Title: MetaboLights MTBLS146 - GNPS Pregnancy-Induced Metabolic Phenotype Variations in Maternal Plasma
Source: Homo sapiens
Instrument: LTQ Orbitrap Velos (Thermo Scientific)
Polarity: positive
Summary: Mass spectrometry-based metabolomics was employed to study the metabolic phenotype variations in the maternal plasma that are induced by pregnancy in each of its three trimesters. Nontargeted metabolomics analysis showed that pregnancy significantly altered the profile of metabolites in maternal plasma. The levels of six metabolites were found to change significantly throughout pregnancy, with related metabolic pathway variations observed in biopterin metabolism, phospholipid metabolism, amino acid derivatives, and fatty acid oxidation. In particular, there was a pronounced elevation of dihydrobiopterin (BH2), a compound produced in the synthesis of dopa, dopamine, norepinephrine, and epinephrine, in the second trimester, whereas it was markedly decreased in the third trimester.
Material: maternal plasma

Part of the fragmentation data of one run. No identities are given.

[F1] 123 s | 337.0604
132.0695   8, 138.1088   8, 146.0476   5, 160.0837   4, 175.0918   23, 178.1277   4, 203.1234   100, 204.0376   72, 217.0974   67, 221.1032   12, 233.0960   22, 247.1375   95, 275.1391   6, 279.1445   63, 291.1115   16, 293.1658   11

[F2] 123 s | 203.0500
88.1032   25, 100.0986   100, 115.1491   11, 133.1674   27, 141.1380   4, 143.0629   64, 147.0286   6, 158.1655   73, 161.0936   5, 171.1904   4, 172.0878   89, 172.8809   6, 175.0886   13, 185.1450   78, 186.0640   7

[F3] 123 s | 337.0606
132.0568   8, 138.0969   7, 146.0659   4, 175.0839   24, 178.0236   5, 203.1105   100, 204.0231   68, 217.0970   65, 221.1115   12, 233.0983   20, 247.1119   92, 275.1446   6, 279.1320   61, 291.1309   14, 293.1733   10

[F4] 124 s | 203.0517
125.1170   20, 126.1600   13, 143.0655   41, 158.1516   43, 159.0216   8, 160.2018   5, 167.1320   6, 172.0993   79, 175.1926   14, 185.0642   100, 186.1041   20

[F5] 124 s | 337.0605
132.0304   8, 138.0775   7, 146.0246   5, 160.0660   5, 175.0494   23, 178.0358   5, 203.0437   100, 203.9973   72, 217.0622   65, 221.0645   10, 233.0565   19, 247.0974   92, 275.0993   7, 279.0865   58, 291.0527   16, 293.1086   11

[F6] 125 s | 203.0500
82.9246   10, 113.0908   6, 115.1511   19, 116.0411   36, 125.1563   21, 126.1590   15, 130.1175   9, 143.0417   57, 147.0289   6, 158.1771   42, 172.1875   100, 175.1233   11, 185.1027   79, 186.1778   9

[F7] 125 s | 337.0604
132.0536   8, 138.1250   8, 146.0711   5, 175.0750   24, 203.1067   100, 204.0324   74, 217.0926   61, 221.0664   12, 233.0882   20, 247.0943   93, 275.1329   7, 279.1651   62, 291.1537   15, 293.1528   11

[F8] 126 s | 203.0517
98.0441   7, 103.1032   9, 116.1148   54, 133.1147   58, 143.1533   100, 158.1517   72, 160.1561   7, 172.1644   85, 175.0947   18, 185.1539   94, 186.0508   22

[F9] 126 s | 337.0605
132.0450   8, 138.1084   8, 146.0712   5, 175.0689   23, 178.0199   4, 203.1015   100, 204.0282   72, 217.1037   66, 221.1045   13, 233.0811   18, 235.1227   4, 247.1222   96, 275.1429   6, 279.1544   64, 291.1472   15, 293.1492   12

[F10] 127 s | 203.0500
70.0808   5, 83.0975   11, 88.1227   33, 100.0450   99, 113.0343   7, 122.1435   4, 126.1309   14, 143.0912   76, 144.1535   10, 145.9261   6, 158.0784   58, 171.1091   11, 172.0719   92, 175.0427   16, 185.1175   100, 186.0910   22

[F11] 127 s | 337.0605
132.0321   7, 138.0831   7, 146.0528   5, 160.0806   4, 175.0798   24, 178.0189   4, 203.0996   100, 204.0360   72, 217.1032   65, 221.0919   11, 233.0744   19, 247.1142   93, 275.1727   6, 279.1366   63, 291.0804   15, 293.1821   12

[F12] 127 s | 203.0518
83.0429   11, 88.0913   27, 90.0946   8, 115.0845   26, 116.0552   52, 125.1030   19, 126.1536   35, 130.0550   5, 133.0935   33, 139.1346   6, 143.1454   64, 158.1421   38, 160.1059   9, 161.1030   6, 172.1353   100, 174.9847   5, 185.1289   90, 185.8759   10

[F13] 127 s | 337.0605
132.0824   8, 138.1299   8, 146.0556   4, 175.1045   24, 178.0371   4, 203.1309   100, 204.0303   68, 217.0861   67, 221.1195   12, 233.1044   21, 247.1329   95, 275.1385   7, 279.1555   64, 291.1664   13, 293.1458   11

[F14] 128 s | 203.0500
83.0339   11, 113.0757   6, 116.1305   66, 126.0830   19, 130.1410   5, 133.1540   40, 143.0867   44, 160.0509   8, 172.0774   100, 175.0796   5, 184.0052   5, 185.1225   47

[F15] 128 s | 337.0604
132.0703   8, 138.1283   7, 146.0834   4, 175.1029   23, 177.9738   5, 203.1194   100, 204.0355   72, 217.1196   61, 221.1072   11, 233.1203   18, 247.1501   85, 275.1591   8, 279.1512   55, 291.1327   15, 293.1640   11

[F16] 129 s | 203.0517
83.1074   7, 100.1397   88, 109.1301   6, 114.1445   12, 116.1180   53, 130.0846   9, 143.0523   45, 146.0973   7, 158.0936   100, 159.1345   10, 160.0652   6, 161.0705   6, 172.1117   100, 175.1982   21, 185.2130   95

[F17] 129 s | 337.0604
132.0325   8, 138.0826   7, 146.0602   5, 175.0702   25, 178.0342   4, 203.0990   100, 204.0208   74, 217.0776   67, 221.1109   12, 233.1068   20, 247.0914   90, 275.1178   6, 279.1210   64, 291.0921   13, 293.1727   10

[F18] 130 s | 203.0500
81.0124   6, 83.0594   7, 100.0812   54, 114.1258   11, 116.0588   59, 126.0637   10, 129.1703   6, 130.1743   8, 143.0543   60, 158.1603   100, 172.2068   57, 175.1516   42, 185.0225   85, 186.1673   13

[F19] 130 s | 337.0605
132.0306   8, 138.0753   8, 146.0318   5, 175.0739   21, 178.0337   4, 203.0816   100, 203.9943   69, 217.0867   67, 221.0723   11, 233.0753   20, 247.1061   96, 275.1239   6, 279.1055   62, 291.1236   14, 293.1454   12

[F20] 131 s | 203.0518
100.0560   89, 126.1535   44, 143.1391   98, 145.8882   11, 158.2060   74, 159.1047   12, 160.0814   26, 167.0346   4, 172.0813   71, 175.0890   35, 185.0524   100, 186.1102   32, 194.0589   11

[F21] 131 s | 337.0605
132.0227   9, 138.0828   8, 146.0463   4, 175.0717   23, 177.9640   5, 203.0896   100, 204.0121   71, 217.0814   66, 221.0929   13, 233.1066   20, 235.0867   4, 247.1080   92, 275.0931   6, 279.1207   61, 291.1358   14, 293.1559   12

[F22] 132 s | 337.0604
132.0781   9, 138.1156   7, 175.0948   23, 203.1017   100, 204.0382   70, 217.0992   66, 221.1225   11, 233.1037   20, 247.1379   90, 275.1797   7, 279.1459   63, 291.1320   13, 293.1563   12

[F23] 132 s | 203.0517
83.0202   8, 115.1378   28, 116.1384   37, 125.1349   19, 126.1322   24, 143.0932   48, 150.1026   4, 157.0788   5, 160.0844   4, 161.1872   9, 172.1697   70, 175.1335   14, 185.0809   100, 186.1610   23, 188.1668   5

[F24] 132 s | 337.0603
132.0281   8, 138.0933   7, 146.0527   5, 175.0745   23, 178.0347   5, 203.1235   100, 204.0417   70, 217.0723   65, 221.0941   13, 233.0881   21, 247.1325   91, 275.1438   6, 279.1505   62, 291.1187   13, 293.1423   10

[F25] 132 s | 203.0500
62.9739   8, 83.0186   8, 100.1229   53, 112.9733   8, 116.0593   83, 125.1087   24, 126.1143   38, 133.0800   48, 143.0107   71, 144.0029   7, 158.1407   81, 159.0106   9, 171.0095   19, 172.1971   100, 175.1981   6, 185.0827   62, 186.1708   6, 188.0900   7

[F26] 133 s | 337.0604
132.0398   7, 138.0882   7, 146.0705   5, 175.0625   24, 203.0924   100, 204.0293   70, 217.0874   64, 221.0891   11, 233.0768   20, 247.1285   91, 275.1259   5, 279.1590   60, 291.0613   14, 293.1573   11

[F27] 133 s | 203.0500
61.0047   5, 82.9870   9, 113.0633   6, 114.0874   6, 116.1498   67, 125.1572   29, 126.1605   40, 130.1220   6, 131.9979   7, 133.1706   59, 143.1385   81, 146.1337   5, 159.1430   19, 160.1339   4, 172.2085   100, 175.1204   27, 185.2320   100, 186.1283   10

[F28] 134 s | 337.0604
132.0328   8, 138.1192   8, 146.0798   5, 160.0598   4, 175.0919   25, 203.1021   100, 204.0443   77, 217.1089   67, 221.0848   11, 233.0869   20, 247.1465   98, 275.1677   7, 279.1438   60, 291.1280   13, 293.1609   13

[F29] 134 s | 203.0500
95.9644   4, 115.1377   11, 125.1131   11, 126.1553   12, 130.1616   7, 133.0999   39, 143.0959   56, 150.1013   5, 158.1315   74, 159.0699   13, 160.0974   21, 167.1607   5, 172.1859   100, 175.1357   9, 185.0979   66, 186.2193   13, 188.1570   7

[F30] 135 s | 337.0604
132.0508   8, 138.1089   8, 146.0274   4, 175.0768   24, 203.0885   100, 204.0159   71, 217.0900   65, 221.1261   11, 233.1129   21, 247.1212   94, 275.1358   6, 279.1277   67, 291.1333   12, 293.1558   12
